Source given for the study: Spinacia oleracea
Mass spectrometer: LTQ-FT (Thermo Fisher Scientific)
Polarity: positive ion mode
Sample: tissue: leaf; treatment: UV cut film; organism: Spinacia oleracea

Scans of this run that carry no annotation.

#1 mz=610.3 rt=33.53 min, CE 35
strong (>30%): 397.2 448.2
medium (5-30%): 398.3 577.2 449.2 195.1 365.2 368.2 436.1 236.2 578.3 366.2
weak (<5%): 174.1 592.2

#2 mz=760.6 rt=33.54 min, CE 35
strong (>30%): 504.5 503.8 575.7 478.3 630.3 496.2 608.2 724.8 574.8
medium (5-30%): 524.3 686.5 580.6 266.4 509.8 281.2 724.1 522.2 717.6

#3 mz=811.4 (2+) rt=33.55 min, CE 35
strong (>30%): 736.5 680.0
medium (5-30%): 1164.4 666.0 722.6 737.5 1165.4 788.0 680.9 1221.4 1222.5 793.1 1065.4 1066.4
weak (<5%): 728.2 666.9 995.4 1166.5

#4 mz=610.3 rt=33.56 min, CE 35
strong (>30%): 397.2 448.2
medium (5-30%): 577.2 449.2 398.2 195.1 365.2 436.1 368.2 236.2 578.2
weak (<5%): 366.2 434.2 592.3

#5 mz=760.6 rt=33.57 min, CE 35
strong (>30%): 478.4 496.3 233.4 436.2 575.4 504.4 742.7
medium (5-30%): 577.5 281.1 476.1 592.3 424.2 330.9 448.4 381.8 283.2 595.2 498.5

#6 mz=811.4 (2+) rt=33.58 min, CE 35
strong (>30%): 736.6 680.0
medium (5-30%): 1164.5 737.5 788.2 1165.5 680.9 666.5 723.1 665.7 1221.4 1065.3 722.3 1222.5 793.2 727.9 1066.3 994.4

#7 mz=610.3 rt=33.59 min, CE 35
strong (>30%): 397.2 448.2
medium (5-30%): 398.3 577.3 449.2 195.1 436.1 365.2 236.2 368.2 578.3 366.3
weak (<5%): 174.2

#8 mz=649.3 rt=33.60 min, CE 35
strong (>30%): 573.6 345.0 631.2 318.2 587.2 295.1 468.5
medium (5-30%): 338.9

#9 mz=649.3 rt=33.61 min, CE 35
strong (>30%): 631.1 546.2 520.8 273.2 291.2
medium (5-30%): 616.5 545.5

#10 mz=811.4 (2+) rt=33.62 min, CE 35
strong (>30%): 680.0 737.0 736.4 722.6 1164.4
medium (5-30%): 788.1 666.5 1165.5 680.9 665.8 1221.4 1065.4 1222.5 793.0 1066.4 727.7 1166.5 994.4

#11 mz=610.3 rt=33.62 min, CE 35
strong (>30%): 448.2 397.2
medium (5-30%): 398.2 449.2 577.2 195.1 436.0 365.2 236.2 368.2 578.3
weak (<5%): 366.3 592.2 434.1 174.1

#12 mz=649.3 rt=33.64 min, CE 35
strong (>30%): 634.9
medium (5-30%): 620.1 385.0 501.1

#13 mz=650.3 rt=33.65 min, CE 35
strong (>30%): 184.0 632.6
medium (5-30%): 641.6 401.9 346.9 574.6 346.1

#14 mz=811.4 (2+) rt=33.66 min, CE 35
strong (>30%): 736.6 680.1
medium (5-30%): 666.1 1164.5 737.4 722.7 1165.5 788.5 681.0 1221.5 1222.5 1065.4 787.8 793.1 727.6 994.4 1066.5
weak (<5%): 793.9

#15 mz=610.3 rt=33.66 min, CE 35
strong (>30%): 448.1 397.2
medium (5-30%): 398.3 577.2 449.2 195.1 436.1 365.2 368.2 236.2 578.2
weak (<5%): 366.3 174.2

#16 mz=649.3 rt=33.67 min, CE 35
strong (>30%): 632.4 343.1
medium (5-30%): 590.0 308.3

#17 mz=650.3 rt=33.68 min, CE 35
strong (>30%): 313.4 632.2 307.1 352.3 556.0 398.4 478.2 233.1 487.1 184.3 488.0
medium (5-30%): 413.9

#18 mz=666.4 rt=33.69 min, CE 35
strong (>30%): 487.3 648.5 640.2 595.6 567.4 552.5 579.8 331.4 469.3 647.0 268.5 409.0
medium (5-30%): 243.3 210.2 608.5 454.5 368.0 626.3

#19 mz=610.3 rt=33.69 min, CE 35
strong (>30%): 448.2 397.2
medium (5-30%): 398.2 449.2 577.2 195.2 365.3 436.1 368.2 578.3 236.2 366.3
weak (<5%): 224.2 174.1 592.2 434.2

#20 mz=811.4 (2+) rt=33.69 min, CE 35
strong (>30%): 736.6 680.0
medium (5-30%): 666.1 1164.5 1165.4 680.9 737.4 788.1 723.0 722.3 1221.5 1222.5 1065.4 727.6 793.2 1066.4 1166.5
weak (<5%): 794.0

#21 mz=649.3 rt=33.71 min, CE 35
strong (>30%): 395.3 311.2 495.7 413.6 631.0 270.0
medium (5-30%): 621.1 501.3 307.1

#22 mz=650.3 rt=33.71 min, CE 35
strong (>30%): 454.3 600.0 184.1 327.2 552.5 328.9
medium (5-30%): 345.1

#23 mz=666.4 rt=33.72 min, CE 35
strong (>30%): 475.5 486.3 340.2 631.1 608.2 325.3 648.4 487.2 210.9 210.1 233.2 580.0 514.2 227.9 417.3 289.3
medium (5-30%): 595.4 553.4

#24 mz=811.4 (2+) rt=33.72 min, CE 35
strong (>30%): 736.6 680.1
medium (5-30%): 666.5 737.4 1164.5 1165.5 723.0 681.0 788.5 665.8 1221.5 1222.5 1065.4 793.0 787.8 1066.5 1166.5 722.3

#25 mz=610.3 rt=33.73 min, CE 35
strong (>30%): 448.2 397.2
medium (5-30%): 577.2 449.1 398.2 195.1 436.1 365.2 368.1 236.1 578.3
weak (<5%): 366.2 437.2

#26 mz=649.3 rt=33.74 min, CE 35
strong (>30%): 633.7 562.6
medium (5-30%): 235.1 536.1 415.1 446.1 632.1 467.2 617.0

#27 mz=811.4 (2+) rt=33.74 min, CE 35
strong (>30%): 736.6 680.1
medium (5-30%): 666.1 1164.5 1165.5 737.4 681.0 788.5 723.0 1065.4 1222.5 1221.4 722.3 787.8 793.2 1066.5 727.6 994.3

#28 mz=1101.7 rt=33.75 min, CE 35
strong (>30%): 665.2
medium (5-30%): 647.2 1083.6 1043.5 485.3 607.2 486.3 339.1 504.2 892.3
weak (<5%): 391.3 891.3 970.5 988.2 745.3

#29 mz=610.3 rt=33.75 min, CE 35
strong (>30%): 448.2 397.2
medium (5-30%): 398.2 577.2 449.2 195.1 365.2 436.1 368.2 236.1 578.3
weak (<5%): 366.3 592.2

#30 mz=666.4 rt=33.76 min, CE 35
strong (>30%): 325.2 487.0 486.2 210.2 211.3 469.2
medium (5-30%): 608.4 525.5 339.2 648.1 629.4 195.1 649.0 515.3 626.4 330.0 214.8 638.6

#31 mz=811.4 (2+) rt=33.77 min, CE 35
strong (>30%): 736.9 680.4 736.3 679.7 666.1
medium (5-30%): 1164.4 1165.5 788.1 723.0 793.5 1222.5 1065.4 1221.5 722.4 1066.5 728.2 788.9 994.4

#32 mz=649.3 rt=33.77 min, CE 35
strong (>30%): 631.2 292.9 487.0 264.3 559.4 617.1

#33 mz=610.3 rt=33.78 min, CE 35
strong (>30%): 448.2 397.2
medium (5-30%): 449.2 398.2 577.2 195.2 436.1 365.2 368.2 236.1 578.2
weak (<5%): 366.3 174.2 434.2 224.2

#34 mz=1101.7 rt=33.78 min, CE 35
strong (>30%): 665.2
medium (5-30%): 1083.5 647.2 1043.4 485.2 607.3 339.2 486.3 892.3 504.2
weak (<5%): 536.1 970.4 514.3 891.3 745.3 598.3 988.4

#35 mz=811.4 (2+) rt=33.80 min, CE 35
strong (>30%): 736.9 680.1 736.3 666.1
medium (5-30%): 722.6 1164.5 788.2 1165.5 681.0 1221.5 1222.5 1066.4 1065.4 793.2 727.7 666.9 789.0 1166.5

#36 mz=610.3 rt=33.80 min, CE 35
strong (>30%): 448.2 397.3
medium (5-30%): 449.2 577.2 398.2 195.2 365.2 436.0 368.2 236.2 578.3 366.4
weak (<5%): 174.2 592.2 434.2 336.2

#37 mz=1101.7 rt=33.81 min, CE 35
strong (>30%): 665.2
medium (5-30%): 647.3 1083.5 1043.5 607.2 485.2 486.2 339.3 891.3 504.2
weak (<5%): 970.4 834.2 892.4 988.3 859.3 598.2 391.2

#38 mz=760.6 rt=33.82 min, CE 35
strong (>30%): 478.4 504.2 496.5 577.3 292.0
medium (5-30%): 742.1 281.3 431.1 503.3 497.5 281.9 725.2 669.7 745.7 522.4 327.4 583.5 619.3

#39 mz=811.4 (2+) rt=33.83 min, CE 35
strong (>30%): 736.6 680.1
medium (5-30%): 666.1 722.6 737.4 1164.5 788.1 1165.5 681.0 1222.5 1221.5 793.6 1065.4 728.2 1066.4 994.4
weak (<5%): 666.9 723.4

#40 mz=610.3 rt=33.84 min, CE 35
strong (>30%): 397.2 448.2
medium (5-30%): 577.3 398.2 449.2 195.1 436.1 365.2 368.1 578.2 236.1 366.2
weak (<5%): 174.1 434.1 336.1 591.2 224.2

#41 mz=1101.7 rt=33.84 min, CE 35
strong (>30%): 665.2
medium (5-30%): 647.2 1083.5 485.4 607.3 1043.3 486.3 504.2 339.2 892.3
weak (<5%): 970.4 391.2 891.2 514.1 598.3 745.2 536.1 632.1

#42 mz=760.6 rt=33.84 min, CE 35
strong (>30%): 496.3 504.3 478.4
medium (5-30%): 746.4 327.3 748.1 727.9 504.9 281.1 577.5 424.3 283.8 510.4 586.5 498.5 647.4 371.3 650.5

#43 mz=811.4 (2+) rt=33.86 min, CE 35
strong (>30%): 736.6 680.4 679.8
medium (5-30%): 666.0 722.6 1164.5 737.5 788.1 1165.5 1065.4 1221.5 1222.5 728.1 794.0 793.1
weak (<5%): 1166.5 994.4 1066.4

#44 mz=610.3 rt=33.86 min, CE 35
strong (>30%): 397.2 448.2
medium (5-30%): 449.2 398.3 577.2 195.1 365.2 436.1 368.2 236.2 578.2 366.3
weak (<5%): 224.1 174.2 369.3 434.2

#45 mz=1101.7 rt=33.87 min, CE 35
strong (>30%): 665.2
medium (5-30%): 647.2 1083.4 1043.4 485.2 607.3 486.2 339.1 504.2 536.1
weak (<5%): 891.4 892.3 970.3 745.2 632.2 988.4 598.2 391.3

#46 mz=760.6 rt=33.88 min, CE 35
strong (>30%): 504.3 496.4 478.4
medium (5-30%): 681.8 575.5 500.4 577.4 716.1 647.5 282.9 419.4 745.7 505.1 619.7 738.5 264.9 292.5
weak (<5%): 639.3

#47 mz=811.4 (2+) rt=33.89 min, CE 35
strong (>30%): 737.0 680.0 736.3
medium (5-30%): 1164.4 722.6 788.1 1165.5 666.5 665.8 680.8 1221.5 1065.4 1222.5 728.1 793.1 994.3 1166.5 1066.5

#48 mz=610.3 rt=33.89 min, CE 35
strong (>30%): 448.2 397.2
medium (5-30%): 577.2 398.3 449.2 195.1 365.2 436.1 368.1 236.2 578.3
weak (<5%): 366.2 434.3

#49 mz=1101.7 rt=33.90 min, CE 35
strong (>30%): 665.2
medium (5-30%): 647.3 1083.4 1043.3 607.3 485.2 486.1 339.1 970.3 892.3 504.3
weak (<5%): 891.3 514.2

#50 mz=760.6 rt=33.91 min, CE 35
strong (>30%): 504.4 478.3 496.2 476.5 700.3
medium (5-30%): 500.1 649.7 693.8 281.3 265.3 577.4 498.3 586.6 632.1 588.5 689.3 497.4 415.1

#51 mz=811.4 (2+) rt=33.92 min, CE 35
strong (>30%): 737.0 680.5 736.3 679.7
medium (5-30%): 666.1 1165.5 1164.4 723.0 788.1 1222.4 722.4 1221.4 793.3 1065.4 1066.4 789.0 727.7 1166.6

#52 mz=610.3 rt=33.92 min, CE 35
strong (>30%): 397.2 448.2
medium (5-30%): 577.2 398.2 449.2 195.2 365.2 436.1 368.2 236.1 578.3
weak (<5%): 366.3 592.2 434.2

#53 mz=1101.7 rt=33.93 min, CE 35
strong (>30%): 665.2 647.3
medium (5-30%): 1083.5 1043.3 485.3 607.3 486.2 892.3 891.3 339.1 970.3 988.5
weak (<5%): 504.3 514.3 536.2 834.2

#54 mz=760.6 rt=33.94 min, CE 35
strong (>30%): 504.2 478.3 496.3 575.3 577.6 742.2
medium (5-30%): 500.3 554.0 522.1 476.3 383.6 392.1 281.3 524.6 518.3 502.3 685.2 520.2

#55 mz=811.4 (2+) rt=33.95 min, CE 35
strong (>30%): 736.6 680.4 679.7
medium (5-30%): 1164.4 666.1 722.6 737.5 788.5 1165.4 1221.5 787.8 1222.5 1065.5 793.1 727.5 1066.4
weak (<5%): 667.0 1166.5

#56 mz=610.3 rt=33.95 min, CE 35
strong (>30%): 397.2 448.1
medium (5-30%): 398.2 577.2 449.1 195.1 436.1 365.2 368.2 236.1 578.2 366.2
weak (<5%): 434.2

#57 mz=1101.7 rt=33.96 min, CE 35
strong (>30%): 665.2
medium (5-30%): 647.3 1083.5 1043.4 485.3 607.2 486.2 339.2
weak (<5%): 504.3 891.5 970.5 988.4 391.2 892.4 514.2 632.2 834.3

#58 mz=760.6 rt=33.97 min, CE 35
strong (>30%): 500.4 496.4 478.3 504.3 281.1
medium (5-30%): 714.3 518.5 547.0 741.6 707.4 742.4 529.1 418.8 577.3 476.4 527.2 551.8 426.1

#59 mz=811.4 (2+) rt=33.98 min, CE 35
strong (>30%): 736.6 680.4
medium (5-30%): 666.2 679.8 737.3 1164.5 1165.5 788.2 1222.5 723.0 1221.4 1065.3 793.2 722.4 1066.4 1166.6 727.6
weak (<5%): 994.6

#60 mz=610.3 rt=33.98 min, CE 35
strong (>30%): 397.2 448.2
medium (5-30%): 398.3 449.2 577.2 195.2 365.2 436.2 368.1 578.3 236.2
weak (<5%): 366.2 174.2 434.2 437.3 592.3

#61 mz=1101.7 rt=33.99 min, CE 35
strong (>30%): 665.2
medium (5-30%): 647.3 1043.4 1083.5 485.3 607.3 486.2 504.3 892.4 339.1
weak (<5%): 632.1 391.2 970.3 988.3 834.0 891.3 514.2 619.3

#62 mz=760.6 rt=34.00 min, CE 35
strong (>30%): 496.3 504.3 478.3
medium (5-30%): 518.5 742.4 629.2 544.2 706.2 577.4 281.2 500.1 287.5 745.2 550.5 371.1 444.7 584.2 692.4

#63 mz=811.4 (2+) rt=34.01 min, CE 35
strong (>30%): 736.5 680.5 679.8
medium (5-30%): 737.4 666.1 722.6 1164.4 1165.5 788.0 1222.5 1065.4 1221.5 1066.4 794.1 1166.6 788.9 727.6 666.9

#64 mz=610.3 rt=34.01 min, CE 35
strong (>30%): 448.2 397.2
medium (5-30%): 398.2 577.2 449.2 195.1 365.2 436.1 368.2 236.2 578.2
weak (<5%): 366.2 592.2 224.2 174.2

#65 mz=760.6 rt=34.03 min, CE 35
strong (>30%): 504.3 478.5 496.4
medium (5-30%): 747.1 337.2 522.5 738.5 457.2 575.5 562.1 500.5 742.5 242.3 454.9 524.4 577.3 540.4 283.2

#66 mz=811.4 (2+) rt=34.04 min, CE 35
strong (>30%): 736.5 680.5 679.7
medium (5-30%): 666.1 737.5 1164.5 722.6 788.1 1165.5 1221.4 1065.4 1222.5 728.1 793.5 1066.4 1166.4
weak (<5%): 723.4 994.4

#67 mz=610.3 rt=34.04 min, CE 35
strong (>30%): 448.2 397.2
medium (5-30%): 449.2 398.2 577.2 195.1 365.2 436.1 368.2 236.1 578.3
weak (<5%): 366.3 437.1 434.2

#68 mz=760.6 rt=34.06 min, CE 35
strong (>30%): 504.4 478.2 445.3 496.3
medium (5-30%): 575.2 419.3 742.5 265.3 411.0 577.4 485.2 453.0 475.8 618.5 369.2 593.3 298.3 502.2

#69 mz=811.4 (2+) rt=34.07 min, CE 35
strong (>30%): 680.1 736.9 736.2 1164.5
medium (5-30%): 666.1 788.1 722.6 1165.5 681.0 1221.5 1065.4 793.6 1222.4 727.6 1066.4 789.0 994.3 723.4

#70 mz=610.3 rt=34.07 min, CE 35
strong (>30%): 397.2 448.2
medium (5-30%): 398.2 577.2 449.3 195.1 436.1 365.2 368.2 578.3 236.1
weak (<5%): 366.3 434.2 592.2

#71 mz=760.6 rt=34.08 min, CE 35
strong (>30%): 504.2 478.5
medium (5-30%): 742.0 281.4 283.3 743.5 431.2 475.9 313.9 522.3 662.7 619.4 327.4 506.2
weak (<5%): 505.0 713.9 496.2 479.3

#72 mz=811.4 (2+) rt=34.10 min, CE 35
strong (>30%): 736.5 680.1
medium (5-30%): 666.0 1164.5 722.6 788.1 737.5 1165.5 1221.5 681.0 1065.4 1222.5 793.1 1066.4 994.5
weak (<5%): 727.5 1166.5 794.0

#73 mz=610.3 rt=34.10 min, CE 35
strong (>30%): 397.2 448.2
medium (5-30%): 398.2 449.3 577.2 195.1 365.2 436.0 578.2 236.1 368.2 366.3
weak (<5%): 174.1 434.2

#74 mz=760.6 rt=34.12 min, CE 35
strong (>30%): 522.2 504.1 496.3 575.4 478.6 619.6 323.4 733.7
medium (5-30%): 538.3 342.2 577.6 743.2 360.9 479.3 320.2 600.9 447.1 698.4
